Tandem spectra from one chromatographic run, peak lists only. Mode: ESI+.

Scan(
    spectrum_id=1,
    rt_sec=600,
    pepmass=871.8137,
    ms2=[(243.2103, 29), (261.2207, 93), (262.2241, 45), (263.2365, 33), (313.2730, 45), (314.2766, 23), (317.2466, 28), (337.2726, 37), (338.2762, 21), (524.4527, 20), (547.4700, 20), (548.4760, 32), (549.4841, 21), (550.4906, 32), (571.4709, 90), (572.4746, 183), (573.4860, 520), (574.4884, 868), (575.5009, 590), (576.5037, 890), (577.5145, 20), (578.5222, 36), (597.4857, 482), (598.4887, 867), (599.5032, 96), (600.5045, 248), (601.5178, 32), (602.5209, 76), (626.5217, 39), (836.7202, 159), (854.7283, 999), (868.9576, 36)]
)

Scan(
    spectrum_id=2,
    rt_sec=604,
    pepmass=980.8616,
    ms2=[(60.0846, 5), (74.0990, 6), (100.1164, 6), (101.1116, 12), (102.1284, 243), (178.1235, 9), (204.0207, 6), (221.0877, 9), (281.0458, 9), (281.0582, 10), (355.0699, 13), (356.0734, 10), (429.0741, 22), (430.0731, 5), (430.3836, 15), (445.3758, 34), (503.0987, 7), (503.1183, 6), (504.1160, 21), (522.4515, 10), (577.5162, 8), (655.4976, 9), (794.7000, 10), (794.7249, 35), (821.7693, 10), (822.7510, 8), (826.6764, 5), (827.6730, 8), (879.7006, 23), (927.7988, 35), (945.8016, 21), (946.6315, 8), (963.7338, 69), (963.7693, 20), (963.8514, 11), (980.8557, 999)]
)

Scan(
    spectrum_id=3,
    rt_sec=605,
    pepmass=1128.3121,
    ms2=[(207.0324, 8), (221.0837, 32), (281.0516, 33), (295.1014, 14), (341.0175, 27), (355.0700, 102), (369.1228, 11), (415.0359, 11), (429.0887, 108), (503.1031, 41), (577.1177, 8), (1111.2916, 31), (1128.3152, 999)]
)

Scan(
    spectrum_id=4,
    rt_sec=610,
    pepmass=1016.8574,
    ms2=[(88.1143, 111), (100.1122, 5), (110.0588, 8), (116.1430, 8), (313.2658, 9), (319.2635, 14), (551.4938, 36), (575.4915, 18), (576.5145, 30), (625.5160, 13), (647.5018, 19), (743.6143, 14), (827.7037, 15), (873.7824, 37), (877.7295, 15), (901.7599, 30), (954.7025, 73), (956.6959, 66), (956.7198, 155), (956.7521, 62), (957.6832, 16), (998.6880, 24), (999.6710, 134), (999.7231, 43), (1016.8630, 999)]
)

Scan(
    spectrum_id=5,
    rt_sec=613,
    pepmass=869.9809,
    ms2=[(88.1139, 170), (89.1185, 34), (184.0712, 98), (523.4612, 166), (572.5662, 195), (577.5240, 131), (598.5811, 332), (768.5964, 50), (782.5709, 999)]
)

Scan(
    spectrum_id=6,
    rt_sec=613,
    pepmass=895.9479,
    ms2=[(88.1104, 81), (89.1185, 109), (116.1426, 625), (117.1455, 188), (211.2092, 126), (311.2360, 76), (549.4858, 406), (550.4644, 339), (550.4933, 373), (550.5140, 68), (551.5016, 799), (574.5094, 208), (576.4940, 104), (578.5149, 208), (594.5288, 70), (598.5787, 106), (598.6099, 318), (599.4951, 495), (621.4886, 216), (623.4936, 778), (623.5135, 216), (636.5932, 73), (794.6042, 326), (808.5837, 370), (830.6523, 999), (830.6760, 166), (860.7160, 593), (860.7485, 254), (878.7468, 257), (878.8535, 342), (879.7449, 600)]
)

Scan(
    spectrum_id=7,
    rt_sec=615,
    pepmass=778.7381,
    ms2=[(116.1436, 195), (221.0467, 90), (257.2091, 22), (461.2892, 45), (473.3315, 93), (479.4456, 77), (481.4619, 938), (489.3208, 26), (493.4244, 32), (495.4393, 72), (505.4633, 345), (507.4796, 97), (509.4990, 29), (519.4399, 219), (521.4573, 22), (533.5034, 50), (535.4929, 22), (535.5236, 53), (561.5253, 999), (563.5424, 100), (575.4948, 29), (577.5226, 27), (579.5362, 20), (589.5561, 108), (617.1733, 26), (713.5654, 27), (725.6166, 41), (731.5784, 42), (743.6268, 293), (743.7067, 21), (760.6459, 24), (761.6970, 164), (761.7316, 37), (761.7811, 23), (778.7278, 987)]
)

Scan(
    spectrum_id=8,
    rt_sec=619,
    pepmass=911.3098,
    ms2=[(80.0515, 13), (262.2539, 15), (314.2695, 18), (563.5017, 57), (564.5106, 37), (565.5198, 190), (566.5004, 17), (566.5229, 109), (578.5088, 19), (589.5189, 42), (592.5283, 19), (606.8394, 187), (607.8537, 222), (608.8630, 161), (609.8293, 13), (609.8750, 122), (610.8746, 172), (611.8810, 136), (612.8863, 69), (614.6452, 16), (623.4948, 32), (624.5050, 48), (624.5187, 19), (631.6129, 22), (637.5187, 21), (638.5221, 42), (810.5923, 54), (824.6365, 18), (829.7065, 96), (853.7194, 124), (892.8427, 40), (893.7607, 27), (893.8470, 55), (894.7511, 46), (894.7859, 15), (911.3061, 999)]
)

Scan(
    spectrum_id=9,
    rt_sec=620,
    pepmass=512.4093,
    ms2=[(88.1117, 22), (89.0610, 122), (133.0865, 172), (177.1127, 164), (221.1352, 21), (283.1792, 76), (326.1589, 34), (327.2042, 999), (495.3521, 21), (495.3885, 306)]
)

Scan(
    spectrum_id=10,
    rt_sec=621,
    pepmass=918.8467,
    ms2=[(88.1138, 223), (612.8856, 74), (613.8924, 999), (614.8965, 729), (615.8986, 56), (918.8456, 620)]
)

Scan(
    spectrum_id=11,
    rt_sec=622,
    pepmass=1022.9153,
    ms2=[(88.1142, 65), (116.1440, 924), (166.0884, 22), (166.1317, 48), (874.7968, 40), (879.7222, 30), (879.7474, 209), (879.7856, 27), (880.7114, 50), (906.7770, 41), (1005.6822, 32), (1005.7186, 46), (1005.7437, 36), (1022.9164, 999)]
)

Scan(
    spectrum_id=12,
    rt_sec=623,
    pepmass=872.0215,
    ms2=[(184.0685, 415), (250.2456, 108), (266.2662, 111), (550.5037, 319), (572.5817, 706), (573.4833, 842), (574.4929, 245), (575.5027, 980), (576.4990, 327), (577.5273, 82), (577.5416, 245), (598.4946, 999), (598.6007, 833), (599.4931, 792), (600.5076, 334), (600.6027, 250), (601.5118, 83), (784.5690, 318), (784.5922, 794), (784.6201, 318), (853.8751, 398), (855.7589, 498)]
)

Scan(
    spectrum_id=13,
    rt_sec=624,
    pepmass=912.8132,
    ms2=[(264.2705, 31), (563.5076, 16), (577.5205, 33), (589.5177, 29), (591.5376, 175), (599.5016, 26), (603.5374, 20), (607.8562, 99), (608.8621, 563), (609.8687, 639), (610.8748, 512), (611.8815, 339), (612.6083, 21), (612.8871, 237), (613.5208, 74), (613.8923, 96), (614.6290, 21), (615.5355, 41), (625.5185, 51), (639.5331, 31), (894.8658, 234), (895.7769, 92), (912.8040, 999)]
)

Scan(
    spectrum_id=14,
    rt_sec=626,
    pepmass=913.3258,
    ms2=[(264.2719, 13), (577.5178, 8), (591.5356, 47), (592.5388, 46), (599.5037, 13), (601.5182, 15), (603.5319, 15), (607.8527, 23), (608.8611, 252), (609.8678, 308), (610.8730, 260), (611.8813, 160), (612.8847, 93), (613.5221, 12), (613.8941, 34), (614.5185, 11), (614.6234, 12), (614.9017, 8), (625.5164, 7), (626.5300, 10), (627.5377, 8), (894.8654, 30), (895.8741, 56), (896.7729, 14), (913.3234, 999)]
)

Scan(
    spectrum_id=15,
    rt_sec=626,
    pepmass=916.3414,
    ms2=[(610.8723, 51), (611.8795, 507), (612.8864, 441), (613.8918, 203), (614.9007, 21), (916.3393, 999)]
)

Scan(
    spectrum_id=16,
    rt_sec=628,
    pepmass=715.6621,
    ms2=[(147.1165, 24), (161.1323, 26), (369.3516, 835), (370.3552, 999), (698.5923, 34)]
)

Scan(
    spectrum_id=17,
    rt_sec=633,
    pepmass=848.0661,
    ms2=[(184.0715, 168), (313.2778, 219), (523.4609, 283), (547.4631, 72), (548.4835, 326), (549.4875, 999), (550.5031, 218), (550.5353, 73), (551.4967, 799), (551.5249, 327), (575.4894, 741), (575.5118, 741), (576.5643, 223), (588.5196, 375), (603.5222, 380), (605.5488, 304), (760.5994, 256)]
)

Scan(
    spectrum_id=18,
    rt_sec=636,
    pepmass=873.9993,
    ms2=[(184.0721, 153), (252.2685, 179), (263.2370, 35), (369.3391, 41), (369.3526, 40), (551.5013, 101), (552.5061, 50), (573.4824, 231), (573.5269, 51), (574.4866, 321), (574.5139, 90), (574.5912, 638), (575.5081, 816), (576.4828, 52), (576.5099, 999), (577.4952, 129), (577.5240, 52), (578.5165, 149), (578.5292, 52), (587.5529, 78), (591.5282, 157), (599.4966, 263), (600.5036, 571), (600.6143, 223), (601.5208, 276), (602.5173, 197), (758.5441, 59), (758.5907, 118), (786.6066, 292), (856.7232, 94), (856.7567, 372), (856.7987, 94), (856.8545, 283)]
)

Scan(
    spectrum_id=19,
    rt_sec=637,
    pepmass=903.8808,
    ms2=[(263.2372, 32), (265.2530, 37), (339.2896, 29), (575.5043, 24), (576.5078, 41), (577.5184, 37), (578.5236, 68), (601.5183, 456), (602.5217, 666), (603.5328, 724), (604.5356, 999), (605.5504, 413), (606.5519, 619), (629.5505, 49), (630.5540, 115), (868.7856, 45), (886.7940, 319), (900.9250, 34)]
)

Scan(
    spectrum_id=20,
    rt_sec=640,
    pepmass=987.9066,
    ms2=[(88.1132, 58), (89.1156, 6), (101.1098, 5), (102.1283, 114), (103.1312, 13), (592.5311, 10), (601.5261, 7), (627.5204, 5), (629.5306, 7), (870.7364, 6), (970.7107, 7), (970.8387, 11), (970.9614, 7), (984.7239, 6), (987.9074, 999)]
)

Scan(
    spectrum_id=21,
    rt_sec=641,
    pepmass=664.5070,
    ms2=[(177.1167, 45), (219.2128, 33), (233.2251, 52), (367.3235, 65), (367.3431, 43), (369.3513, 999), (495.2714, 75), (535.3193, 26), (549.4866, 26), (552.3123, 80), (608.3903, 111), (629.5339, 588), (647.5821, 57), (647.6378, 29), (647.6791, 57)]
)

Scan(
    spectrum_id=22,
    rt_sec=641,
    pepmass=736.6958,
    ms2=[(88.0719, 14), (88.0787, 50), (88.1137, 429), (116.1439, 67), (178.9969, 53), (184.0740, 57), (185.0789, 13), (334.1731, 30), (369.3570, 31), (370.3642, 33), (431.2764, 27), (431.2879, 30), (439.3675, 20), (641.3297, 12), (669.7098, 13), (683.5803, 57), (701.3856, 26), (701.5784, 203), (701.6036, 13), (701.7397, 11), (719.5712, 33), (719.6204, 13), (719.6923, 26), (719.7504, 28), (736.6852, 999)]
)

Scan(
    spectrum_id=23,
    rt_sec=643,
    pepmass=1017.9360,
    ms2=[(102.1268, 13), (287.2760, 12), (369.3513, 467), (718.6462, 15), (737.6848, 18), (744.6676, 23), (857.7495, 10), (858.7595, 9), (935.7819, 15), (957.7323, 39), (957.7665, 19), (959.7909, 18), (959.8231, 24), (1017.9327, 999)]
)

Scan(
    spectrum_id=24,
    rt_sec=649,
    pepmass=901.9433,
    ms2=[(263.2393, 30), (577.5159, 124), (578.5311, 46), (579.5375, 181), (599.5029, 55), (600.5123, 39), (601.5212, 394), (602.5211, 999), (602.6224, 300), (602.6543, 26), (603.5330, 223), (604.5366, 501), (604.5759, 57), (604.6496, 35), (605.5527, 97), (627.5244, 37), (628.5423, 53), (786.5933, 104), (814.6217, 35), (814.6878, 25), (884.7839, 277), (884.8766, 72)]
)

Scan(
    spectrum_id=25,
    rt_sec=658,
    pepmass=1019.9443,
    ms2=[(102.1282, 14), (130.1593, 23), (287.2765, 9), (369.3512, 329), (649.5892, 16), (651.5195, 10), (651.6116, 16), (731.6473, 9), (731.6735, 8), (737.6741, 9), (737.6901, 19), (737.7116, 9), (885.7811, 15), (912.7823, 14), (913.8008, 19), (937.8123, 289), (1002.7994, 15), (1002.8597, 7), (1016.6871, 9), (1019.9479, 999)]
)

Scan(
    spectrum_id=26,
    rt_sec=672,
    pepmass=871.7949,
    ms2=[(161.1296, 56), (184.0743, 109), (369.3534, 678), (383.2499, 152), (574.5065, 213), (579.5204, 40), (601.5067, 194), (751.5538, 134), (751.5909, 999), (751.6276, 38), (752.6005, 61), (769.6163, 62), (783.5989, 78), (784.5494, 47), (784.5748, 161), (784.6021, 291), (811.6136, 896), (813.6835, 47)]
)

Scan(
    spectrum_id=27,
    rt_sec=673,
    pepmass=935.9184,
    ms2=[(549.4885, 38), (550.4911, 57), (551.5026, 36), (552.5061, 54), (577.5198, 442), (578.5231, 708), (579.5354, 35), (580.5389, 63), (605.5504, 200), (606.5547, 378), (607.5699, 29), (608.5695, 58), (633.5823, 259), (634.5853, 526), (635.5984, 505), (636.6011, 999), (661.6135, 377), (662.6167, 886), (689.6447, 23), (690.6486, 70), (918.8578, 45), (932.8892, 26)]
)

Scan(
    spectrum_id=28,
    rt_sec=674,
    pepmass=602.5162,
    ms2=[(88.1135, 553), (89.0600, 19), (133.0867, 18), (416.2662, 34), (555.2792, 19), (602.5178, 999)]
)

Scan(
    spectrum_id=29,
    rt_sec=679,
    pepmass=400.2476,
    ms2=[(74.0971, 43), (88.1131, 999), (102.1287, 49), (121.0659, 35), (271.1529, 91), (300.1673, 22), (365.2860, 20), (382.3138, 33), (383.1660, 25), (383.2254, 39), (383.2725, 115), (383.3557, 23), (400.2474, 572)]
)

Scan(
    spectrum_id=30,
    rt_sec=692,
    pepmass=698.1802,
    ms2=[(521.1418, 100), (594.1691, 176), (638.1583, 999), (656.1707, 72), (698.1788, 571)]
)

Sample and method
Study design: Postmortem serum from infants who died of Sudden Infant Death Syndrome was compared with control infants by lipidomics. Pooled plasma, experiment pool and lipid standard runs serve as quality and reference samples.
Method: positive mode
Run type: pooled QC
Study: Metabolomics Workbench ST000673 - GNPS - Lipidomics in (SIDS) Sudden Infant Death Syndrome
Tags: Metabolomics Workbench, ST000673, MS analysis
MassIVE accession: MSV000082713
